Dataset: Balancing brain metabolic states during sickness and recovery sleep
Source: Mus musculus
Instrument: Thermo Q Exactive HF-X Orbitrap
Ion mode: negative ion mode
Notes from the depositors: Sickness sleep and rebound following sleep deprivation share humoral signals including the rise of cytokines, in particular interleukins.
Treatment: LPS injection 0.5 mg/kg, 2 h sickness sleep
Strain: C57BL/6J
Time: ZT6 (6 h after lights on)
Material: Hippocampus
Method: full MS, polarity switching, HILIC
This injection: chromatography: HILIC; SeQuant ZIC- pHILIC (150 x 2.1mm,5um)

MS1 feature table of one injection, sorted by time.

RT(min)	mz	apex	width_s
10.04	333.0590	1.6e6	8
10.04	488.8770	1.4e6	9
10.04	420.0213	1.2e6	8
10.04	96.9720	1.2e6	10
10.04	194.9516	1.1e6	10
10.04	586.8542	4.8e5	8
10.06	121.0293	4.2e6	16
10.06	196.9505	3.0e6	10
10.06	125.0242	1.6e6	10
10.06	194.9504	1.1e6	9
10.06	141.0192	9.6e5	8
10.06	99.0086	8.8e5	8
10.06	326.9885	7.6e5	9
10.06	194.9531	5.5e5	9
10.06	195.9504	4.7e5	9
10.06	73.2317	3.3e5	10
10.06	133.0868	3.0e5	7
10.08	87.0450	3.4e6	16
10.08	84.0090	1.5e6	27
10.08	398.8857	1.2e6	9
10.08	610.7998	1.1e6	11
10.08	194.9688	1.0e6	8
10.08	194.9251	1.0e6	7
10.08	78.9647	6.1e5	9
10.08	78.9537	5.6e5	7
10.08	113.0243	5.2e5	24
10.08	298.8583	4.7e5	10
10.08	233.1545	4.0e5	87
10.08	225.0614	3.5e5	9
10.08	135.0450	3.0e5	30
10.08	244.9079	2.9e5	82
10.10	138.0195	3.5e6	12
10.10	196.8946	2.8e6	10
10.10	135.0296	2.3e6	12
10.10	272.9334	1.5e6	29
10.10	316.8687	1.0e6	13
10.10	202.9322	4.8e5	10
10.10	176.9318	4.1e5	10
10.10	176.9544	4.0e5	13
10.10	496.8628	3.7e5	9
10.10	198.9177	3.0e5	16
10.11	101.0606	3.9e6	3
10.11	156.9459	3.6e6	15
10.11	334.8793	3.0e6	10
10.11	96.9772	2.1e6	11
10.11	314.9051	1.2e6	13
10.11	179.0750	9.1e5	8
10.11	285.0186	6.0e5	10
10.11	266.9674	4.3e5	4
10.11	397.8894	3.5e5	8
10.13	87.0450	3.0e6	6
10.13	412.8819	7.8e5	12
10.13	370.9101	7.4e5	12
10.13	96.9613	5.7e5	11
10.15	216.9282	2.1e6	25
10.15	321.0631	7.6e5	6
10.15	394.8557	5.8e5	25
10.15	197.8948	4.8e5	17
10.17	129.0920	2.6e6	11
10.17	238.9768	2.4e6	8
10.17	356.9991	2.3e6	7
10.17	71.0137	1.1e6	7
10.17	237.9804	6.3e5	7
10.17	132.5683	5.5e5	7
10.17	133.4620	4.9e5	9
10.17	231.0984	4.4e5	7
10.17	261.0379	3.6e5	9
10.17	454.9759	3.5e5	8
10.17	436.8273	3.5e5	12
10.19	274.0251	1.5e6	7
10.19	72.9930	6.2e5	7
10.19	290.9812	5.8e5	8
10.19	279.5662	3.3e5	9
10.19	267.0355	3.2e5	7
10.19	316.9637	3.1e5	7
10.21	89.0243	4.6e6	10
10.21	230.9909	2.7e6	10
10.21	560.1402	1.3e6	10
10.21	386.9691	5.1e5	6
10.21	252.9729	3.7e5	8
10.21	169.0869	3.6e5	81
10.21	93.0188	3.5e5	42
10.23	231.1348	8.9e5	8
10.23	308.9918	6.6e5	8
10.23	166.0510	3.1e5	85
10.26	112.0515	2.0e6	24
10.28	157.1232	4.7e6	38
10.28	115.0763	4.6e6	10
10.28	121.0294	4.2e6	24
10.28	138.0195	3.8e6	14
10.28	143.1075	3.6e6	18
10.28	221.0600	2.4e6	10
10.28	73.0294	2.2e6	8
10.28	266.0879	5.1e5	9
10.28	94.0378	3.0e5	84
10.28	364.0649	2.9e5	7
10.30	319.0369	4.4e5	9
10.32	135.0186	6.9e5	8
10.32	189.0516	5.8e5	9
10.34	207.0145	1.4e6	6
10.34	168.9906	1.2e6	7
10.34	387.0098	4.5e5	8
10.34	444.0910	2.9e5	8
10.36	101.0606	4.3e6	25
10.36	289.0329	3.0e6	9
10.36	174.9469	1.5e6	8
10.36	89.0243	1.2e6	22
10.36	236.9026	8.9e5	17
10.36	308.0573	7.1e5	34
10.38	196.8947	3.1e6	17
10.38	319.0433	2.6e6	8
10.38	205.0352	1.0e6	9
10.38	417.0203	3.6e5	8
10.40	254.9132	2.5e6	18
10.40	80.9746	8.0e5	26
10.40	535.0372	6.6e5	10
10.40	314.8801	4.8e5	25
10.41	152.9862	4.0e5	11
10.43	138.0195	3.7e6	16
10.43	84.0090	1.6e6	7
10.43	282.0200	1.1e6	9
10.43	587.0297	3.1e5	8
10.45	96.9772	3.7e5	21
10.47	166.9935	1.1e6	6
10.47	289.1152	6.6e5	8
10.49	241.0117	6.4e5	8
10.53	219.1753	3.8e6	10
10.53	78.9590	3.6e6	18
10.53	429.0874	3.0e6	10
10.53	425.0806	5.7e5	10
10.53	527.9576	3.1e5	8
10.55	180.5216	1.5e6	6
10.55	84.0090	1.5e6	8
10.57	115.0763	4.6e6	16
10.57	460.0275	1.1e6	9
10.57	538.0146	9.9e5	10
10.57	725.1095	6.8e5	7
10.57	384.0325	4.7e5	10
10.57	482.0095	4.4e5	9
10.57	363.0477	4.1e5	8
10.57	440.0278	3.4e5	9
10.57	480.9722	3.0e5	7
10.58	112.0515	1.9e6	10
10.58	536.0687	5.1e5	8
10.62	116.9284	1.9e6	19
10.62	103.9988	3.1e5	32
10.64	241.0594	1.7e6	9
10.64	174.9470	1.5e6	11
10.64	265.1477	4.0e5	32
10.64	170.9968	3.8e5	32
10.66	194.9057	1.9e6	19
10.66	336.9997	6.8e5	9
10.66	274.8722	6.4e5	25
10.68	165.0404	2.5e6	6
10.68	84.0090	1.5e6	7
10.68	416.9660	5.7e5	9
10.70	101.0607	4.0e6	8
10.70	116.9284	2.1e6	7
10.70	356.9992	2.1e6	9
10.70	275.0884	1.9e6	7
10.70	519.0520	1.1e6	7
10.70	358.9476	5.9e5	8
10.70	378.9810	3.7e5	8
10.72	313.0038	5.5e5	7
10.72	202.9879	5.0e5	6
10.72	147.0298	4.1e5	25
10.72	294.9153	3.9e5	11
10.74	209.0302	2.3e6	11
10.74	563.1131	1.4e6	5
10.74	314.8896	9.8e5	31
10.74	325.0651	4.4e5	5
10.74	261.0726	3.3e5	6
10.74	461.0269	3.2e5	3
10.74	443.0161	3.1e5	3
10.75	93.0345	4.2e6	51
10.75	121.0294	3.9e6	5
10.75	401.0599	3.7e6	6
10.75	129.0920	2.6e6	36
10.75	434.9861	2.1e6	9
10.75	234.9233	1.8e6	12
10.75	179.0559	1.8e6	51
10.75	112.0515	1.6e6	67
10.75	146.0457	7.4e5	8
10.75	403.0082	5.7e5	5
10.75	401.0509	5.5e5	5
10.75	96.0090	5.3e5	12
10.75	252.9339	3.7e5	14
10.77	726.7949	2.1e6	3
10.77	214.9363	1.2e6	3
10.77	392.8767	1.1e6	4
10.77	374.8660	7.9e5	3
10.77	358.9064	7.3e5	8
10.77	489.0762	7.1e5	3
10.77	448.8973	4.9e5	9
10.77	402.0106	4.4e5	7
10.79	135.9449	5.6e5	14
10.81	184.9855	2.3e6	10
10.81	275.8818	7.3e5	4
10.83	248.8867	8.0e5	17
10.83	250.1447	5.5e5	97
